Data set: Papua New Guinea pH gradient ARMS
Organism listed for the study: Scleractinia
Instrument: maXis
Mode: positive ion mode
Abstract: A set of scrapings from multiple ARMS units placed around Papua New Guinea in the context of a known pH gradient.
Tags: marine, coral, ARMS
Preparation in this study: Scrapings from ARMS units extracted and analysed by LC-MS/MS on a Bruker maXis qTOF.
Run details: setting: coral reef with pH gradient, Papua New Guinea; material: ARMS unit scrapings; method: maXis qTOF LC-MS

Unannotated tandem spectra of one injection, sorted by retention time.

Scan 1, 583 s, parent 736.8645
158.9650 (26), 161.0890 (15), 184.0730 (28), 226.9506 (100), 249.1651 (12), 362.9263 (24), 396.9002 (13), 401.9395 (13), 420.8904 (12), 430.9264 (21), 466.5315 (17), 467.5405 (13), 468.5410 (14), 488.8788 (13), 498.9072 (42), 530.9286 (18), 685.4461 (13), 703.8724 (21)

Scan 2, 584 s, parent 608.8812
106.9533 (6), 197.0750 (5), 200.9540 (100), 226.9533 (26), 230.9308 (6), 238.1785 (6), 242.9258 (6), 243.9500 (7), 265.9651 (11), 268.9344 (7), 271.9692 (6), 295.1585 (7), 326.3080 (7), 329.2373 (6), 336.9188 (14), 381.9121 (6), 451.0006 (6), 541.3260 (6)

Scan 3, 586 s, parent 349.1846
128.9523 (12), 182.8957 (9), 208.0672 (8), 223.0068 (4), 319.2148 (8), 328.0830 (12), 349.1846 (100)

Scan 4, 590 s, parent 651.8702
129.9916 (14), 158.9697 (20), 200.9554 (24), 226.9535 (100), 227.9583 (14), 249.1658 (13), 310.9328 (15), 311.9377 (13), 320.8700 (18), 352.8920 (20), 420.8916 (16), 430.9046 (22), 498.9067 (18), 517.3121 (14), 564.8575 (14), 591.3699 (19), 627.3864 (15), 649.4399 (20)

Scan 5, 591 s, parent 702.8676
79.9758 (3), 97.1018 (3), 158.9664 (12), 197.9808 (3), 218.9208 (3), 226.9527 (100), 227.9557 (10), 294.9399 (16), 351.6587 (3), 362.9290 (35), 363.9350 (3), 384.9352 (3), 430.9159 (10), 506.1868 (3), 566.8847 (7), 572.1688 (4), 637.2488 (3), 699.9557 (5)

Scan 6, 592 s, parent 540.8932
90.9807 (14), 120.9948 (12), 129.9854 (12), 135.0024 (12), 158.9627 (28), 173.0854 (11), 184.8977 (12), 200.9540 (100), 218.0354 (14), 226.9528 (40), 227.9609 (12), 242.9420 (11), 305.1635 (12), 336.9242 (13), 340.9081 (11), 362.9287 (11), 471.3373 (11), 536.3035 (12)

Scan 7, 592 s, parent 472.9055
129.9857 (9), 158.9635 (21), 200.9540 (100), 201.9658 (7), 202.9484 (7), 207.1461 (10), 221.9850 (10), 226.9558 (9), 227.9549 (9), 265.9636 (9), 270.9751 (13), 307.2530 (11), 310.9337 (10), 380.8619 (7), 408.3170 (10), 435.2234 (8), 470.3743 (7), 471.3330 (10)

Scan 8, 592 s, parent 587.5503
158.9616 (22), 173.0802 (16), 200.9433 (13), 200.9620 (17), 226.9500 (24), 227.1264 (16), 243.9397 (15), 244.9784 (15), 313.2682 (12), 317.8942 (12), 362.9290 (35), 380.8075 (15), 404.9231 (20), 417.3504 (13), 514.2604 (15), 520.1578 (14), 585.3506 (17), 587.5479 (100)

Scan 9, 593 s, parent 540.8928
129.9910 (12), 158.9655 (33), 160.9650 (11), 173.1164 (12), 185.1137 (12), 197.9691 (12), 200.9529 (100), 202.9592 (10), 226.9509 (18), 235.1220 (9), 255.2932 (14), 310.9364 (10), 336.9189 (10), 365.1681 (10), 383.2181 (10), 407.2469 (11), 539.0061 (14), 539.3389 (10)

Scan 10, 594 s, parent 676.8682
200.9536 (30), 202.9877 (15), 226.9561 (33), 243.9432 (26), 265.9562 (17), 268.9374 (15), 294.9419 (14), 295.9544 (19), 313.0140 (14), 336.9286 (59), 337.9265 (18), 362.9342 (15), 404.9145 (100), 420.8941 (15), 469.9072 (20), 472.9074 (56), 498.9092 (15), 625.3517 (16)

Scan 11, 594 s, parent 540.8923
107.9576 (13), 120.0070 (12), 129.9868 (27), 158.9612 (19), 160.9676 (12), 164.0883 (16), 200.9529 (100), 201.9580 (14), 226.9502 (51), 226.9729 (16), 233.0182 (12), 270.9770 (12), 310.9239 (17), 333.2527 (12), 350.8672 (14), 381.1524 (14), 453.2922 (15), 506.3046 (13)

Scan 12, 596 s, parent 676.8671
200.9554 (27), 226.9539 (43), 246.9465 (14), 265.9628 (14), 270.9794 (14), 333.9481 (16), 336.9285 (100), 362.9229 (20), 388.9365 (15), 404.9176 (36), 406.9754 (16), 430.9112 (15), 447.9116 (14), 472.9058 (59), 501.9159 (14), 540.8987 (19), 566.8785 (19), 634.8553 (19)

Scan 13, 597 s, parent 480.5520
158.9644 (8), 159.9671 (11), 180.1121 (8), 230.0601 (8), 240.0491 (8), 240.9132 (7), 242.2878 (10), 259.1335 (10), 263.1307 (9), 280.1557 (8), 295.1647 (9), 309.1746 (7), 318.1375 (7), 365.1881 (8), 449.2305 (7), 462.2863 (8), 477.3379 (7), 480.5514 (100)

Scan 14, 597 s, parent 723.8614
129.9901 (17), 158.8665 (17), 158.9643 (19), 200.9548 (17), 218.9179 (16), 226.9524 (100), 265.9581 (17), 275.1284 (20), 298.9137 (17), 311.9171 (14), 362.9260 (16), 401.9321 (24), 430.9166 (24), 472.8811 (23), 472.9124 (27), 608.8954 (15), 685.4367 (16), 721.5246 (14)

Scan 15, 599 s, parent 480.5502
90.9770 (5), 127.1123 (7), 173.0254 (7), 174.9469 (4), 175.9487 (5), 200.9525 (5), 233.1465 (5), 240.0462 (4), 270.3206 (5), 271.3260 (4), 279.1775 (5), 286.0964 (4), 294.1572 (6), 345.1620 (4), 458.8187 (5), 478.3327 (6), 478.5286 (4), 480.5551 (100)

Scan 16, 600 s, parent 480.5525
104.1098 (4), 139.9132 (3), 174.9528 (4), 184.8876 (5), 200.9526 (3), 211.0984 (3), 240.2691 (6), 242.2846 (4), 243.2831 (6), 252.8745 (6), 270.3106 (4), 321.8804 (4), 327.9321 (5), 343.1363 (5), 441.0359 (4), 447.2352 (4), 478.3125 (3), 480.5511 (100)

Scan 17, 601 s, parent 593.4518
142.9402 (14), 164.9139 (12), 184.9878 (13), 226.9520 (30), 255.0629 (12), 255.9314 (17), 265.9645 (12), 285.1019 (16), 326.9203 (13), 336.9344 (15), 414.2802 (12), 430.9250 (19), 515.8932 (12), 526.9451 (13), 535.4674 (13), 591.3958 (12), 591.5119 (16), 593.4542 (100)

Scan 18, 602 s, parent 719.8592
107.9645 (15), 129.9943 (15), 158.9711 (17), 200.9611 (17), 200.9837 (14), 216.9268 (14), 226.9085 (14), 226.9530 (100), 242.9263 (42), 243.9480 (15), 262.1871 (14), 265.9661 (14), 294.9438 (20), 311.9325 (16), 315.1394 (14), 362.9278 (21), 447.9090 (14), 448.9415 (14)

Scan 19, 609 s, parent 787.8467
123.9434 (15), 174.9567 (17), 226.9517 (100), 265.9656 (14), 270.9709 (19), 311.9239 (35), 312.9573 (16), 362.9317 (18), 378.9102 (17), 426.2263 (14), 432.9167 (14), 443.9174 (20), 447.8951 (41), 514.8950 (25), 515.9480 (14), 729.4482 (16), 743.4902 (15), 784.6066 (14)

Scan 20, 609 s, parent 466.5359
129.9864 (11), 156.9628 (12), 158.9659 (20), 197.9746 (13), 226.9549 (32), 235.1249 (8), 237.1096 (11), 242.2952 (13), 245.7366 (7), 295.1638 (12), 328.1819 (13), 346.2670 (10), 414.3377 (8), 419.3150 (10), 458.4630 (6), 464.2294 (10), 465.0144 (14), 466.5347 (100)

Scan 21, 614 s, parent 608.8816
90.9731 (10), 129.9982 (12), 137.1020 (14), 200.9526 (100), 226.9515 (51), 227.9550 (10), 235.1349 (13), 242.9129 (11), 243.9391 (11), 265.9653 (11), 268.9427 (12), 310.9283 (19), 336.9300 (24), 337.9457 (13), 362.9264 (17), 430.9176 (12), 605.4824 (12), 606.4700 (10)

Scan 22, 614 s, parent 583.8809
158.9708 (22), 175.9485 (18), 201.9518 (18), 221.1142 (18), 226.9541 (100), 238.1105 (21), 241.9740 (19), 242.9264 (26), 243.9403 (41), 244.9391 (19), 270.9621 (21), 310.9233 (20), 311.9351 (30), 336.9432 (20), 362.9205 (26), 379.9190 (25), 411.2177 (19), 518.3666 (19)

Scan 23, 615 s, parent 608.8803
133.9812 (10), 142.9368 (9), 158.9658 (20), 200.9528 (100), 201.9613 (8), 226.9521 (19), 265.9709 (12), 318.8481 (10), 336.9225 (43), 356.8582 (8), 362.9268 (14), 379.9423 (10), 447.9031 (9), 451.2917 (9), 470.3445 (12), 541.9136 (9), 576.3757 (8), 607.3500 (9)

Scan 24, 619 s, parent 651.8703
90.9768 (10), 158.9650 (28), 174.9466 (11), 200.9798 (15), 226.9534 (100), 242.9204 (11), 242.9456 (16), 243.9426 (23), 265.9520 (12), 270.9847 (11), 311.9323 (12), 313.1447 (11), 362.9234 (13), 411.2132 (11), 430.9241 (12), 489.9269 (11), 535.3632 (13), 649.4388 (11)

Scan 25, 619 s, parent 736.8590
158.9647 (46), 226.9527 (100), 227.9541 (28), 242.9181 (14), 294.9346 (18), 362.9298 (48), 394.8870 (25), 430.9168 (38), 431.9067 (15), 447.9053 (15), 464.0148 (16), 466.2209 (22), 472.8835 (15), 566.8914 (38), 634.8785 (15), 677.9310 (17), 678.3456 (14), 702.8408 (22)

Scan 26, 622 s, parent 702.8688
158.9632 (16), 161.1847 (3), 176.0853 (3), 226.9520 (100), 226.9998 (3), 227.9514 (5), 227.9704 (5), 294.9402 (18), 295.9406 (3), 298.0189 (4), 362.9254 (26), 385.0084 (3), 385.2388 (3), 430.9144 (16), 569.4238 (3), 570.3882 (3), 615.1463 (3), 634.8840 (3)

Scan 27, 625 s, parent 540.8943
106.9489 (13), 135.0032 (13), 158.9645 (37), 173.0774 (13), 197.9751 (10), 200.9540 (100), 205.0446 (19), 211.1436 (12), 226.9531 (36), 239.9656 (11), 256.0860 (14), 270.9781 (20), 285.2079 (11), 336.9265 (13), 434.8826 (11), 494.2489 (12), 538.3281 (13), 539.2689 (11)

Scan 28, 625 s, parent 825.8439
158.9635 (32), 197.9722 (15), 200.9501 (17), 226.9526 (100), 242.9312 (27), 268.9541 (14), 294.9320 (14), 354.8925 (15), 414.2496 (14), 420.8906 (18), 446.9131 (14), 469.9187 (15), 469.9529 (15), 472.8961 (14), 553.8844 (16), 587.5609 (16), 624.3626 (16), 634.8831 (18)

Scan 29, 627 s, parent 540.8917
129.9878 (14), 132.9877 (11), 139.1016 (10), 158.9670 (14), 170.1991 (11), 173.0750 (10), 174.9520 (11), 198.9621 (10), 200.9538 (100), 216.8908 (9), 225.0168 (11), 226.9511 (23), 228.9566 (12), 243.9468 (12), 331.9722 (11), 336.9439 (14), 337.1850 (10), 538.3240 (11)

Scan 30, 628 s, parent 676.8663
123.9438 (16), 200.9542 (18), 226.9544 (70), 232.9095 (22), 265.9657 (16), 265.9991 (18), 268.9501 (17), 333.9509 (16), 336.9259 (100), 338.9892 (16), 404.9068 (20), 430.9206 (15), 447.9059 (18), 469.9164 (24), 472.9014 (41), 515.8821 (17), 540.8985 (20), 597.1667 (17)

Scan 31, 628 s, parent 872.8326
226.9520 (100), 308.2691 (32), 330.9724 (25), 336.9294 (24), 362.9305 (31), 404.9262 (26), 430.9156 (35), 447.8988 (21), 472.9002 (24), 498.9026 (68), 515.9092 (27), 566.8993 (28), 598.8568 (27), 634.8843 (27), 733.8975 (26), 739.3746 (23), 770.8676 (23), 869.6830 (22)

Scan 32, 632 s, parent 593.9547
197.0854 (16), 197.9748 (16), 216.9168 (16), 226.9522 (30), 227.9635 (19), 230.9298 (21), 235.1344 (18), 248.9325 (16), 255.9806 (16), 257.2271 (19), 320.8739 (17), 388.8490 (18), 393.0831 (18), 430.9066 (25), 499.9233 (17), 502.8912 (17), 591.4856 (25), 593.9459 (100)

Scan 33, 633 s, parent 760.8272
184.0759 (15), 216.9231 (30), 226.9515 (100), 268.2166 (15), 284.9891 (13), 336.9267 (22), 352.8910 (16), 354.9008 (13), 404.9252 (15), 430.9072 (14), 446.8831 (13), 480.9333 (15), 488.1571 (13), 494.5624 (26), 498.9017 (14), 505.3265 (14), 556.8619 (13), 701.3134 (15)

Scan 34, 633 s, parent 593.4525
190.9732 (10), 200.9545 (8), 255.9332 (8), 265.9622 (9), 304.9790 (8), 325.0573 (9), 365.2715 (10), 388.8452 (8), 417.9236 (9), 430.9366 (13), 492.5736 (12), 507.2662 (9), 554.9202 (9), 570.8491 (10), 590.5074 (9), 591.4237 (12), 591.4958 (34), 593.4523 (100)

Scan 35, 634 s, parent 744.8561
200.9500 (22), 226.9471 (56), 265.1296 (23), 265.9598 (51), 270.9870 (35), 336.9289 (58), 362.9232 (20), 401.9351 (61), 404.9134 (100), 430.9128 (46), 472.9037 (62), 498.9056 (24), 540.8987 (47), 556.8721 (20), 573.3353 (20), 605.8932 (21), 608.8732 (22), 714.4724 (22)

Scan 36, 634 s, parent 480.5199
140.9573 (4), 158.9643 (9), 182.1879 (14), 200.9516 (12), 214.2580 (13), 228.2298 (9), 232.0474 (13), 251.1293 (10), 284.2878 (13), 287.0460 (8), 287.1843 (9), 298.9272 (11), 323.1727 (9), 350.9684 (6), 373.2411 (9), 463.1978 (13), 465.3247 (7), 480.5153 (100)

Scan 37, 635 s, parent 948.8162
158.9633 (17), 226.9523 (100), 242.9440 (17), 243.9439 (19), 311.0112 (20), 362.9260 (16), 430.9118 (25), 469.9304 (16), 498.8946 (26), 540.8855 (18), 566.9017 (22), 608.8868 (25), 634.8621 (15), 640.8314 (16), 676.8735 (37), 692.8243 (19), 814.8453 (27), 879.7375 (16)

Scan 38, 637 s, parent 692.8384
200.9514 (44), 202.9972 (21), 216.9233 (23), 218.9120 (21), 226.9529 (100), 243.9381 (25), 265.9716 (24), 351.0889 (24), 352.9050 (27), 362.9219 (36), 366.8910 (21), 368.9065 (25), 377.1782 (21), 401.9530 (21), 404.9110 (37), 421.9150 (21), 489.9066 (20), 623.3954 (21)

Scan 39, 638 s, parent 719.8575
107.9663 (18), 150.1306 (16), 158.9639 (25), 201.1046 (14), 226.9511 (100), 227.9465 (15), 242.9305 (15), 243.9473 (30), 246.1968 (14), 259.9100 (17), 265.9736 (17), 310.9323 (14), 311.9330 (38), 348.3013 (15), 443.9115 (14), 444.4442 (15), 447.9092 (16), 472.9081 (15)

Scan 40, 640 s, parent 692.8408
158.9642 (18), 159.9693 (20), 200.9553 (30), 216.9226 (50), 218.9174 (30), 226.9513 (100), 270.9814 (20), 282.9869 (26), 283.0907 (18), 284.9052 (20), 285.9609 (23), 336.9291 (28), 352.8965 (21), 353.9153 (17), 354.8871 (36), 362.9219 (33), 437.1802 (18), 540.9302 (19)

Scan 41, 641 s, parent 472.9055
131.9930 (18), 158.9662 (11), 197.9758 (23), 200.8804 (16), 200.9531 (100), 226.9470 (30), 242.9242 (22), 265.9646 (51), 267.0148 (11), 267.9684 (16), 298.1353 (13), 323.1465 (11), 343.2477 (13), 359.0100 (17), 359.8627 (13), 470.2589 (13), 470.3853 (11), 471.3292 (28)

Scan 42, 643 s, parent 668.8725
158.9672 (39), 226.9529 (100), 238.0092 (14), 294.9398 (20), 298.1472 (13), 362.9298 (55), 379.9149 (20), 420.8951 (17), 430.9109 (66), 463.1853 (16), 463.8880 (15), 466.1970 (15), 468.8951 (13), 486.9234 (15), 541.3760 (13), 566.8875 (19), 598.9137 (15), 610.8958 (13)

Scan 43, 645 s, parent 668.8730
174.9408 (12), 216.9368 (17), 226.9505 (100), 243.9425 (14), 265.9495 (14), 294.9330 (23), 326.8961 (12), 352.8862 (18), 362.9241 (51), 394.8940 (13), 403.1882 (13), 404.9044 (16), 417.3243 (13), 430.9105 (45), 472.8954 (19), 498.8919 (14), 517.3363 (16), 566.8982 (28)

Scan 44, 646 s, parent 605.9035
158.9675 (32), 171.1136 (13), 181.0875 (15), 197.9776 (16), 200.9529 (100), 226.9521 (67), 230.2312 (13), 235.1216 (17), 249.1580 (16), 265.9602 (26), 274.1152 (14), 287.1428 (15), 294.9304 (12), 336.9275 (43), 367.1516 (13), 430.9102 (16), 435.8820 (19), 471.3310 (22)

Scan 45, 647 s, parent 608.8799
158.9622 (31), 200.9514 (51), 226.9481 (18), 227.9597 (18), 228.9646 (18), 265.9642 (41), 266.9569 (29), 333.9531 (20), 336.9248 (100), 401.9445 (17), 404.9155 (51), 430.9102 (22), 447.9204 (19), 471.3605 (20), 472.9010 (27), 542.1278 (23), 606.8948 (16), 607.3683 (16)

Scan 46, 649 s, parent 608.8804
135.1045 (17), 200.9497 (100), 226.9519 (33), 265.9649 (26), 268.9413 (18), 294.9391 (17), 334.9323 (17), 336.9264 (78), 337.9328 (26), 339.1375 (19), 362.9256 (25), 401.9180 (17), 404.9094 (40), 413.2600 (15), 430.9264 (19), 472.9037 (40), 474.9451 (15), 606.3873 (17)

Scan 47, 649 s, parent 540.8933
133.9895 (15), 135.0064 (17), 136.1150 (14), 158.9617 (19), 174.9301 (13), 200.9520 (100), 201.9563 (10), 202.9899 (12), 203.0636 (10), 226.9551 (21), 239.9646 (15), 243.9393 (13), 270.9698 (12), 282.2767 (12), 307.1327 (12), 310.9286 (14), 336.0112 (13), 406.2064 (17)

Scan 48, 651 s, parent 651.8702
75.0321 (25), 158.9665 (55), 176.9585 (18), 226.9521 (100), 227.9582 (23), 242.9323 (16), 244.9490 (17), 265.9594 (27), 294.9360 (15), 310.9271 (24), 336.9333 (18), 349.9333 (17), 362.9267 (28), 378.9228 (21), 394.1306 (15), 394.8777 (16), 407.1320 (17), 430.9083 (27)

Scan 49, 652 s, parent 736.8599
158.9655 (34), 226.9529 (100), 344.0955 (18), 362.9320 (41), 391.2923 (12), 404.9148 (13), 430.9124 (44), 431.9209 (17), 432.9116 (13), 435.3166 (16), 494.5719 (13), 498.9096 (46), 532.0097 (18), 565.3887 (16), 566.8787 (25), 601.1293 (13), 634.8867 (25), 665.5264 (14)

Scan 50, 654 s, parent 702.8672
158.9633 (11), 216.9169 (2), 226.9516 (100), 227.9527 (4), 265.9670 (2), 294.9374 (14), 295.9431 (2), 362.9265 (24), 363.9386 (3), 430.9146 (12), 498.8944 (2), 499.0118 (2), 633.3854 (3), 641.8278 (2)

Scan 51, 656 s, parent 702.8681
158.9638 (10), 159.9693 (2), 218.9734 (2), 226.9519 (100), 227.9551 (2), 228.9601 (5), 249.1617 (3), 294.9382 (10), 353.9120 (2), 362.9258 (23), 371.8808 (3), 375.1427 (2), 394.8765 (2), 430.9107 (12), 434.8889 (3), 451.8824 (3), 634.8670 (4), 700.4915 (3)

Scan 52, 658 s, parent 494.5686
90.9730 (3), 136.0017 (4), 158.9662 (3), 200.9570 (4), 217.1045 (3), 226.9482 (5), 231.0539 (3), 242.2841 (4), 281.9435 (3), 307.1443 (3), 327.8040 (3), 357.1421 (2), 360.2526 (3), 429.2563 (2), 456.2335 (2), 466.2304 (2), 491.4165 (2), 494.5655 (100)

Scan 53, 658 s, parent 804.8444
158.9622 (24), 226.9508 (100), 227.9568 (26), 362.9329 (26), 363.9373 (11), 397.9871 (13), 413.2210 (11), 430.9177 (45), 432.9256 (12), 464.9043 (15), 466.8322 (10), 469.9463 (12), 498.8853 (29), 567.8915 (13), 634.8912 (14), 701.3875 (12), 702.8697 (23), 770.8432 (11)

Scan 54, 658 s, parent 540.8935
135.0079 (14), 176.1092 (16), 197.9693 (14), 200.9522 (100), 226.9516 (32), 242.9186 (14), 243.9277 (12), 265.9605 (30), 270.9806 (34), 271.0107 (12), 294.9329 (17), 336.3080 (13), 336.9244 (21), 337.9267 (23), 339.9602 (12), 362.9228 (24), 401.9347 (15), 407.2152 (15)

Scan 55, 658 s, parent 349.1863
145.9892 (11), 235.1253 (10), 239.0230 (11), 288.2642 (17), 289.2077 (11), 347.2459 (10), 349.1839 (100)

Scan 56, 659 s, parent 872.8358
158.9610 (13), 226.9512 (100), 227.9577 (14), 362.9271 (56), 363.9375 (13), 430.9086 (49), 465.2128 (13), 472.8857 (15), 498.8899 (18), 537.9171 (13), 599.1661 (14), 666.8402 (17), 702.8884 (18), 737.4697 (14), 753.8215 (14), 787.8671 (15), 838.8459 (25), 870.7025 (13)

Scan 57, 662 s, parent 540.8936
129.9824 (17), 147.0036 (14), 158.9661 (19), 198.0034 (19), 200.9513 (100), 200.9863 (14), 201.9518 (16), 226.9499 (49), 243.9438 (16), 265.9617 (32), 268.9675 (15), 270.9766 (17), 336.9272 (54), 362.9337 (31), 404.9142 (14), 430.9206 (25), 447.9011 (22), 502.8792 (14)

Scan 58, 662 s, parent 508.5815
82.8923 (9), 120.0117 (8), 158.9619 (9), 165.0257 (11), 200.9547 (8), 209.0842 (7), 226.9535 (12), 230.9347 (6), 265.9699 (6), 303.1575 (6), 371.1261 (8), 371.1656 (16), 372.1812 (7), 378.3611 (10), 388.8264 (7), 433.3656 (8), 506.5723 (6), 508.5816 (100)

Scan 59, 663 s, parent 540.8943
129.9853 (32), 135.0032 (17), 158.9612 (34), 159.9718 (13), 197.9807 (30), 200.9543 (100), 201.9531 (24), 218.9145 (13), 218.9557 (13), 226.9533 (25), 228.9501 (12), 243.9370 (12), 259.1362 (13), 263.1788 (20), 267.9723 (13), 330.2442 (15), 475.3327 (13), 504.8121 (14)

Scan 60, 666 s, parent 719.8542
158.9631 (20), 174.9399 (12), 175.9525 (12), 226.9494 (100), 227.0347 (13), 242.9203 (25), 265.9597 (23), 295.1181 (17), 310.9210 (30), 336.9289 (19), 357.1485 (12), 362.9243 (23), 379.9141 (20), 430.9131 (16), 446.8892 (14), 447.9144 (23), 606.8791 (12), 718.0682 (11)

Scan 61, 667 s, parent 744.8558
158.9621 (20), 177.0963 (19), 226.9526 (100), 336.9299 (54), 362.9269 (25), 401.9314 (18), 404.9128 (36), 407.9638 (19), 430.9138 (38), 469.9163 (42), 472.9023 (65), 474.9382 (27), 498.8901 (34), 540.8773 (31), 625.8568 (18), 631.1403 (20), 676.9244 (20), 741.5685 (18)

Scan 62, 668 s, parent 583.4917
106.9515 (10), 107.9696 (8), 129.9896 (20), 135.0017 (10), 158.9610 (16), 177.0146 (10), 191.0924 (10), 200.0226 (12), 226.9540 (50), 227.9468 (10), 242.9169 (11), 243.9422 (23), 249.1569 (9), 255.9758 (10), 265.9708 (16), 311.0403 (9), 327.2476 (8), 583.4918 (100)

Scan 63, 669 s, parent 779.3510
120.0034 (16), 197.9760 (16), 226.9531 (100), 242.9202 (17), 362.9272 (28), 402.2209 (14), 411.2394 (17), 447.9087 (16), 498.9058 (36), 521.1543 (16), 540.9196 (16), 568.9148 (15), 592.3541 (15), 634.9023 (16), 712.1794 (19), 722.6592 (16), 771.8486 (18), 776.5665 (14)

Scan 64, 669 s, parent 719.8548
130.9854 (18), 158.9635 (20), 200.9610 (19), 216.9210 (19), 226.9526 (100), 242.9324 (19), 243.9483 (21), 287.1957 (19), 294.9418 (34), 310.9252 (21), 336.9233 (28), 362.9294 (29), 378.9116 (21), 404.9164 (25), 447.9109 (27), 540.9150 (28), 592.3444 (19), 692.8004 (21)

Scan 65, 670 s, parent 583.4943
107.9697 (9), 141.1448 (8), 158.9635 (23), 174.9423 (13), 175.9560 (8), 200.9552 (7), 211.0321 (9), 226.9530 (24), 227.9471 (10), 230.9345 (9), 243.9404 (8), 294.9338 (8), 298.9221 (8), 311.1389 (9), 459.9296 (7), 495.1504 (8), 519.2527 (8), 583.4956 (100)

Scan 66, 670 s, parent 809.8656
106.9475 (16), 150.1279 (31), 200.9596 (31), 226.9525 (100), 265.9600 (24), 266.9664 (16), 336.9267 (31), 362.9294 (38), 404.9222 (15), 422.8861 (17), 466.2079 (19), 469.9247 (19), 498.9077 (23), 540.8914 (33), 557.0585 (17), 593.9979 (22), 634.8804 (20), 635.8663 (15)

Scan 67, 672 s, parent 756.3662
198.9550 (18), 226.9510 (100), 253.1758 (21), 285.1058 (21), 362.9344 (50), 393.2927 (19), 420.8906 (22), 430.9184 (43), 437.2006 (22), 515.9124 (18), 540.8871 (18), 551.9184 (18), 575.0896 (24), 703.8621 (18), 711.4022 (25), 744.8569 (19), 745.8925 (21), 754.5487 (20)

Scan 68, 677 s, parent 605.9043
196.9814 (12), 200.9523 (100), 221.9691 (11), 226.9561 (38), 242.9550 (18), 247.1671 (11), 265.9657 (44), 266.9918 (12), 268.9461 (11), 269.9461 (11), 294.0258 (12), 305.9482 (11), 362.9271 (19), 379.9207 (15), 395.2036 (13), 404.9160 (13), 502.3900 (12), 503.3272 (11)

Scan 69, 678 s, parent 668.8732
158.9627 (43), 226.9508 (100), 308.1867 (10), 362.9221 (32), 419.2079 (11), 430.9138 (66), 430.9880 (11), 447.3148 (11), 462.8955 (11), 465.2011 (11), 488.8897 (11), 498.8972 (18), 500.0014 (12), 566.8779 (23), 567.8795 (16), 568.9044 (12), 570.8617 (10), 634.8786 (37)

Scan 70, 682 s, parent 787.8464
129.9937 (21), 188.0693 (20), 200.9547 (18), 226.9510 (83), 242.9222 (32), 244.9800 (18), 362.9301 (100), 379.9225 (19), 393.3011 (18), 401.9282 (18), 430.9199 (44), 443.1520 (20), 463.2154 (19), 472.9042 (23), 515.7555 (17), 608.4929 (17), 651.3529 (18), 676.9205 (18)

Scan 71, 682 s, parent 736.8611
158.9672 (11), 226.9524 (100), 226.9946 (12), 257.0045 (14), 294.9482 (20), 362.9339 (47), 363.9319 (11), 404.9023 (13), 430.9108 (37), 464.8832 (15), 494.5683 (12), 498.8925 (13), 500.8997 (16), 634.8752 (23), 635.8836 (16), 636.8776 (13), 702.8520 (26), 722.8228 (14)

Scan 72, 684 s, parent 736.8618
158.9679 (33), 218.9157 (13), 226.9553 (100), 294.9368 (39), 310.9173 (15), 362.9246 (89), 379.9123 (16), 383.8870 (13), 430.9142 (25), 431.9360 (16), 432.9113 (13), 446.8226 (13), 447.8775 (16), 498.9049 (25), 503.0815 (13), 566.8877 (32), 592.9061 (13), 702.8709 (31)

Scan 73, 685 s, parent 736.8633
158.9645 (28), 226.9524 (100), 265.9599 (18), 354.9048 (15), 362.9290 (37), 396.9178 (16), 430.9207 (31), 431.9158 (13), 432.9732 (17), 437.2158 (18), 438.3192 (15), 465.0646 (13), 498.8965 (19), 500.9276 (16), 566.8960 (30), 702.8680 (20), 703.8649 (14), 734.4648 (16)

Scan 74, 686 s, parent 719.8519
129.9827 (14), 226.9524 (100), 242.9251 (27), 243.9397 (25), 265.9608 (14), 294.9605 (14), 309.0041 (16), 310.9312 (18), 362.9314 (32), 379.9261 (16), 397.2311 (17), 403.2271 (16), 430.9113 (27), 435.1957 (16), 447.9126 (24), 566.8655 (13), 675.3782 (16), 717.4891 (15)
